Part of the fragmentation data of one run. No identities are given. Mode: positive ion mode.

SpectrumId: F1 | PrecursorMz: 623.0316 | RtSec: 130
#mass/charge	relative abundance
623.0314	10000
540.0044	8123
477.9853	3100
558.0159	2556
393.9653	1683
475.9895	1665
455.9834	1553
413.9710	1037
415.9669	942
541.0059	933

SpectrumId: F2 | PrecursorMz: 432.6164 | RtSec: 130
#mass/charge	relative abundance
200.0197	10000
182.0073	5303
171.9858	3813
353.0176	3779
140.0833	3479
107.0572	3188
371.0296	2339
158.0957	1769
153.9733	1140
143.0384	1082

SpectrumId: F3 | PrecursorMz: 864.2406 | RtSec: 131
#mass/charge	relative abundance
140.0832	10000
200.0198	9868
182.0075	8750
577.0621	7275
353.0181	6729
171.9858	6133
804.2181	5503
579.0595	5454
806.2131	5420
768.2417	5005

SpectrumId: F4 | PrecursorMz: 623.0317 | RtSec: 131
#mass/charge	relative abundance
623.0317	10000
540.0042	8460
477.9854	3214
558.0151	2552
393.9644	1721
475.9885	1651
455.9832	1560
331.9443	1004
415.9671	999
413.9713	982

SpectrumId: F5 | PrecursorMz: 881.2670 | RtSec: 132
#mass/charge	relative abundance
790.2239	10000
850.2455	5830
826.2009	2979
791.2267	1938
864.2398	1284
851.2482	1190
577.0632	1002
866.2375	958
140.0835	910
804.2178	829

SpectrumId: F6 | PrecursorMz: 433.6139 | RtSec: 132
#mass/charge	relative abundance
200.0195	10000
182.0073	5581
353.0173	4312
107.0578	3521
171.9857	3474
140.0829	3142
371.0292	2067
158.0954	1497
201.0209	1155
143.0381	1146

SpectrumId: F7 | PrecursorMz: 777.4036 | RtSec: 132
#mass/charge	relative abundance
164.0856	10000
487.2344	7495
431.2060	7490
586.3050	5835
777.4039	2922
192.0830	2771
349.1247	2341
220.0807	2318
488.2373	2278
587.3082	2111

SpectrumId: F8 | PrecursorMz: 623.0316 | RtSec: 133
#mass/charge	relative abundance
623.0311	10000
540.0040	8783
477.9854	3225
558.0145	2705
475.9900	1931
393.9638	1898
455.9832	1869
413.9707	1420
415.9665	1288
331.9445	924

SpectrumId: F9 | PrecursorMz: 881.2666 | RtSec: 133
#mass/charge	relative abundance
790.2234	10000
850.2445	6089
826.1996	3042
791.2261	2113
851.2476	1274
864.2397	1129
140.0828	968
866.2381	966
577.0618	960
804.2189	866

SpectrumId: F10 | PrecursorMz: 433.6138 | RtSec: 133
#mass/charge	relative abundance
200.0191	10000
182.0069	5908
353.0176	3953
171.9860	3899
107.0574	3662
140.0830	3406
371.0282	2067
158.0951	1295
153.9728	1156
143.0385	997

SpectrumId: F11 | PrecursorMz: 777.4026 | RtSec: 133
#mass/charge	relative abundance
164.0856	10000
431.2058	7432
487.2351	6753
586.3054	5171
777.4058	3560
432.2090	2512
192.0840	2379
349.1238	2328
220.0791	2085
587.3091	2035

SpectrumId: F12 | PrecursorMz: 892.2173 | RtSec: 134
#mass/charge	relative abundance
889.2221	10000
890.2189	8428
792.2221	7695
793.2242	5371
888.2203	4890
852.2427	3940
853.2460	3264
791.2260	3091
790.2233	2358
794.2220	2317

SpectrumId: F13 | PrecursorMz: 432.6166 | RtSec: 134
#mass/charge	relative abundance
200.0193	10000
182.0077	5107
107.0574	3923
353.0174	3740
171.9857	3440
140.0837	2947
371.0283	1636
153.9732	1283
158.0969	1144
228.1447	1087

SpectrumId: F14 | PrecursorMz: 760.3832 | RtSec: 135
#mass/charge	relative abundance
487.2399	10000
161.0378	4902
488.2438	3086
469.2283	1803
354.1616	1779
88.0446	1757
224.1121	1735
250.0936	1722
274.1312	1649
222.0952	1372

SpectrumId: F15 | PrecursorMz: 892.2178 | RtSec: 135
#mass/charge	relative abundance
889.2225	10000
890.2191	9150
792.2214	8369
793.2238	5918
888.2198	5269
852.2434	4434
853.2457	3618
790.2244	3049
791.2269	3013
794.2217	2262

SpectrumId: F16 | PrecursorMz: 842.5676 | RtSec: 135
#mass/charge	relative abundance
453.3272	10000
336.2462	5723
390.2326	4773
435.3159	4082
407.3213	3596
454.3332	3223
134.0718	3035
614.4155	2191
283.2248	2043
354.2555	1865

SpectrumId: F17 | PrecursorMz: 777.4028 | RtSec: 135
#mass/charge	relative abundance
431.2069	10000
164.0852	8418
487.2353	6812
586.3049	6650
777.4041	3931
192.0827	2720
432.2071	2463
349.1241	2426
220.0782	2350
488.2425	1801

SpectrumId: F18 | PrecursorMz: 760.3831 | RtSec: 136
#mass/charge	relative abundance
487.2406	10000
161.0381	6904
488.2433	3350
354.1615	2625
88.0449	2357
274.1313	2225
224.1126	1914
250.0930	1888
372.1738	1667
469.2297	1636

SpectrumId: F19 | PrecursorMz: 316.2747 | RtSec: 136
#mass/charge	relative abundance
106.0582	10000
255.2171	6118
88.0448	3479
95.0553	1725
105.0406	1134
298.2656	1134
70.0296	991
165.1072	881
299.2642	824
93.0421	786

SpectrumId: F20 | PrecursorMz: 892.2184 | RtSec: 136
#mass/charge	relative abundance
889.2225	10000
890.2187	8828
792.2224	8164
888.2202	5386
793.2245	5278
852.2433	4529
853.2457	3523
791.2268	2903
790.2225	2668
794.2230	2052

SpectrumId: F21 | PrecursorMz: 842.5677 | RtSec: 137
#mass/charge	relative abundance
453.3285	10000
336.2421	6392
390.2331	6064
435.3171	5020
840.5137	3477
407.3220	3457
454.3326	3457
134.0713	3213
283.2272	2646
391.2321	2167

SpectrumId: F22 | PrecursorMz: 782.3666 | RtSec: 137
#mass/charge	relative abundance
782.3666	10000
764.3531	1638
765.3609	944
314.1262	909
156.0405	781
738.3375	753
779.4811	724
778.4794	430
766.3543	367
416.2720	340

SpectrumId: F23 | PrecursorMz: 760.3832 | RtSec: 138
#mass/charge	relative abundance
487.2403	10000
161.0381	7539
488.2428	2949
224.1120	2705
88.0445	2317
250.0935	2278
354.1621	2216
274.1308	1895
372.1729	1763
469.2295	1542

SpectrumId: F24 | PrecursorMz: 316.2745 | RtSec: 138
#mass/charge	relative abundance
106.0578	10000
255.2176	7529
88.0447	4470
298.2618	2039
95.0564	1131
107.0582	912
147.0938	886
256.2195	861
70.0320	789
109.0741	751

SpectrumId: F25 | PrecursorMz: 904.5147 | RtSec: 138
#mass/charge	relative abundance
156.0799	10000
904.5121	7983
243.1559	3735
372.1843	3618
213.1422	2766
356.1635	2405
128.0823	2040
452.3452	1595
357.1705	1450
662.3491	1387

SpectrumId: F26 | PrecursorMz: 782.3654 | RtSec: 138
#mass/charge	relative abundance
782.3649	10000
764.3563	1993
779.4742	933
765.3641	813
314.1259	609
738.3410	602
156.0406	583
778.4741	546
411.1863	430
780.4736	325

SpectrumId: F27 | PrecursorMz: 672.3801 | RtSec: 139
#mass/charge	relative abundance
164.0856	10000
290.1270	6577
262.0950	2842
389.1995	2766
234.0975	2627
99.0148	2075
593.2773	1863
653.2994	1802
516.3033	1268
165.0903	1080

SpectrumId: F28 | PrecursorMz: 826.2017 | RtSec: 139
#mass/charge	relative abundance
790.2225	10000
826.2007	5015
792.2218	4500
791.2282	4424
793.2234	1442
140.0833	889
403.1224	812
410.0733	623
746.2350	422

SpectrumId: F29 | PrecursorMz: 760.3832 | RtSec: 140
#mass/charge	relative abundance
487.2398	10000
161.0379	5972
488.2440	3823
274.1309	2362
88.0448	2242
224.1131	2126
372.1732	2124
354.1638	2031
250.0936	1704
176.0504	1610

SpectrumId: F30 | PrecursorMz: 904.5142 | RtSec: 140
#mass/charge	relative abundance
156.0797	10000
904.5139	7275
372.1840	3638
243.1559	3215
213.1421	3020
128.0812	2595
356.1652	2399
452.3443	1831
357.1725	1454
373.1901	1277

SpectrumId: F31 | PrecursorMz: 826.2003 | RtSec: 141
#mass/charge	relative abundance
790.2235	10000
826.2020	4578
792.2222	4558
791.2278	3923
793.2248	1512
403.1226	662
140.0826	586
410.0747	546
732.1815	464

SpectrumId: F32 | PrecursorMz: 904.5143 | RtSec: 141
#mass/charge	relative abundance
156.0798	10000
904.5143	7930
372.1841	4453
213.1427	3667
128.0818	3423
243.1556	3167
356.1658	2047
452.3443	1783
357.1695	1455
100.0832	1350

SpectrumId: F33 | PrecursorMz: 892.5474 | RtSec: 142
#mass/charge	relative abundance
889.2223	10000
874.5366	9458
890.2184	8013
892.5461	7510
875.5394	5342
741.4470	4907
262.1305	4453
793.2225	4407
792.2239	4036
853.2458	3296

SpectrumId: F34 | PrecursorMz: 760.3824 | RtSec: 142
#mass/charge	relative abundance
487.2409	10000
161.0376	6079
488.2417	2864
88.0445	2847
274.1298	1927
469.2288	1910
224.1122	1863
354.1614	1802
372.1740	1531
176.0497	1429

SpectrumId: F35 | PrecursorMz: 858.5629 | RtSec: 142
#mass/charge	relative abundance
357.1728	10000
840.5523	4790
405.1417	3325
858.5628	3289
452.3438	3032
707.4600	2418
228.1438	2286
841.5560	2284
484.2776	2281
358.1764	2094

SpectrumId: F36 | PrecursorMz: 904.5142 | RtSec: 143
#mass/charge	relative abundance
156.0794	10000
904.5156	6621
372.1848	4165
243.1552	3242
213.1433	3206
128.0821	2861
452.3447	1978
357.1718	1747
356.1654	1620
868.2936	1591

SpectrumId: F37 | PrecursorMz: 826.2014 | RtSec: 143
#mass/charge	relative abundance
790.2238	10000
826.2002	4944
792.2215	4680
791.2261	4036
793.2228	1451
140.0827	793
403.1234	664
410.0753	567

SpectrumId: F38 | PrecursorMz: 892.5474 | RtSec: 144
#mass/charge	relative abundance
874.5377	10000
892.5469	7251
262.1306	6104
875.5410	5991
741.4451	5601
315.1966	3088
229.1397	3008
742.4488	2566
889.2222	2057
876.5397	1718

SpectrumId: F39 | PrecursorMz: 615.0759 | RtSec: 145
#mass/charge	relative abundance
579.0984	10000
581.0969	3757
580.1011	2891
450.1071	1902
582.1003	750
198.0402	664
408.0958	580
391.0335	565
452.1050	562
615.0759	520

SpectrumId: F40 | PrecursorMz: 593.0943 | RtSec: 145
#mass/charge	relative abundance
198.0402	10000
369.0501	4053
171.9856	3547
180.0284	2257
351.0387	1555
199.0434	1035
189.9979	799
370.0521	622
153.9730	519
593.0917	493

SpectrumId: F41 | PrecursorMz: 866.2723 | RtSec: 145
#mass/charge	relative abundance
866.2747	10000
806.2528	4749
808.2534	2231
807.2568	1937
770.2791	1619
864.2604	1545
804.2372	992
809.2542	768
771.2789	596
805.2383	577

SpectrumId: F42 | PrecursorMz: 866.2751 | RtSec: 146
#mass/charge	relative abundance
866.2752	10000
806.2535	4468
808.2522	2096
807.2576	2007
770.2786	1537
864.2597	1259
804.2397	875
809.2546	774
390.1286	530
771.2833	508

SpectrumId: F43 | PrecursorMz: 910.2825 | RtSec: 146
#mass/charge	relative abundance
210.0411	10000
228.0531	8374
140.0831	5547
200.0195	4980
399.1523	4963
200.1102	4043
182.0073	3796
850.2603	2311
852.2563	2080
452.1020	1619

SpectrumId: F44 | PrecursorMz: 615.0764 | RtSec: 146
#mass/charge	relative abundance
579.0984	10000
581.0960	3601
580.1014	2896
450.1064	1968
210.1317	765
582.0972	650
198.0403	635
452.1052	631
408.0957	620
391.0331	546

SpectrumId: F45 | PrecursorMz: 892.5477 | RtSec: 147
#mass/charge	relative abundance
874.5369	10000
892.5453	6787
875.5386	5679
741.4460	4976
262.1303	3936
315.1967	2864
742.4484	2385
229.1390	2352
876.5450	1418
713.4511	1165

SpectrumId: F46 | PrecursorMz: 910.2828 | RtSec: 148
#mass/charge	relative abundance
210.0411	10000
228.0533	8354
140.0829	5825
399.1519	4795
200.0196	4741
200.1101	4006
182.0071	3933
850.2610	2295
852.2573	1919
814.2847	1512

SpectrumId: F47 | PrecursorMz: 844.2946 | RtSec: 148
#mass/charge	relative abundance
214.0364	10000
196.0241	9692
367.0341	7476
140.0827	7026
784.2724	6816
557.1151	6323
171.9859	6201
594.1934	4829
844.2933	3887
200.1099	3838

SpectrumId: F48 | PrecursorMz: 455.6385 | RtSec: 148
#mass/charge	relative abundance
200.0195	10000
182.0075	7690
140.0831	4995
399.1518	2961
189.9981	2844
171.9858	2253
210.0402	2198
158.0952	1696
228.0533	1605
270.1574	1326

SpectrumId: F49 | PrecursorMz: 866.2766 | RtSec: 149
#mass/charge	relative abundance
866.2766	10000
806.2544	4734
808.2525	2158
807.2581	1987
770.2785	1606
864.2618	931
809.2569	718
771.2793	684
804.2387	672
390.1289	508

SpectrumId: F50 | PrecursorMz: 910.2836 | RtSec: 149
#mass/charge	relative abundance
210.0410	10000
228.0530	8989
140.0828	6392
200.0193	5630
399.1518	5024
182.0072	4448
200.1102	4153
850.2593	2147
852.2570	1815
452.1011	1711

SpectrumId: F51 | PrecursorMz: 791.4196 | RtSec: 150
#mass/charge	relative abundance
164.0857	10000
600.3209	7974
445.2227	7246
501.2511	6982
791.4187	4583
192.0832	4324
220.0802	3674
601.3242	3042
363.1407	2683
310.1478	2415

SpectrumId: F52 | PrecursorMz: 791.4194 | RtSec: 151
#mass/charge	relative abundance
164.0858	10000
445.2228	7222
501.2507	6670
600.3210	6465
192.0834	4009
791.4185	3982
220.0803	3291
601.3245	2649
363.1411	2524
310.1485	2448

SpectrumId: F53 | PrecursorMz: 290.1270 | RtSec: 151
#mass/charge	relative abundance
164.0856	10000
99.0150	5640
165.0886	1021
149.0606	746

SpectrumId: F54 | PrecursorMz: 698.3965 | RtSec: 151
#mass/charge	relative abundance
164.0856	10000
290.1270	9756
417.2325	2078
99.0148	1863
291.1305	1812
262.1306	1148
165.0890	1146
418.2365	557

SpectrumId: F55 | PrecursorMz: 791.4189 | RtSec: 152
#mass/charge	relative abundance
164.0857	10000
445.2225	7441
600.3212	7144
501.2505	6929
791.4185	4138
192.0834	4124
220.0805	3491
363.1409	2717
601.3245	2656
310.1482	2412

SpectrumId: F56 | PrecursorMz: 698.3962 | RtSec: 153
#mass/charge	relative abundance
164.0857	10000
290.1270	9634
417.2328	2019
99.0149	1906
291.1306	1719
262.1305	1180
165.0889	1178
418.2354	558

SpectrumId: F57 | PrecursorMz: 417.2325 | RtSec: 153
#mass/charge	relative abundance
164.0856	10000
99.0147	2172
165.0889	1233
290.1268	1021
121.0388	706

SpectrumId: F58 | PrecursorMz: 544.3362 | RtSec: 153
#mass/charge	relative abundance
164.0857	10000
290.1272	5225
99.0148	2262
224.1483	1503
165.0890	1165
291.1296	987
262.1309	781
156.0796	651
417.2333	530
128.0813	492

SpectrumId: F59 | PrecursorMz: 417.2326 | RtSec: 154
#mass/charge	relative abundance
164.0855	10000
99.0148	2174
165.0888	1091
290.1266	936
121.0384	540

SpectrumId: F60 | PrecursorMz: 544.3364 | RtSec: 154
#mass/charge	relative abundance
164.0856	10000
290.1269	5068
99.0148	2310
224.1478	1532
165.0887	1168
291.1298	934
156.0800	760
262.1299	679
417.2330	510
128.0817	407

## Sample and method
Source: Lyngbya sp.
Acquired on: impact HD
Sample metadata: material: cyanobacterial biomass; setting: Puerto Rico; extract: dichloromethane-methanol (2:1)
Project: Moorena bouillonii extracts
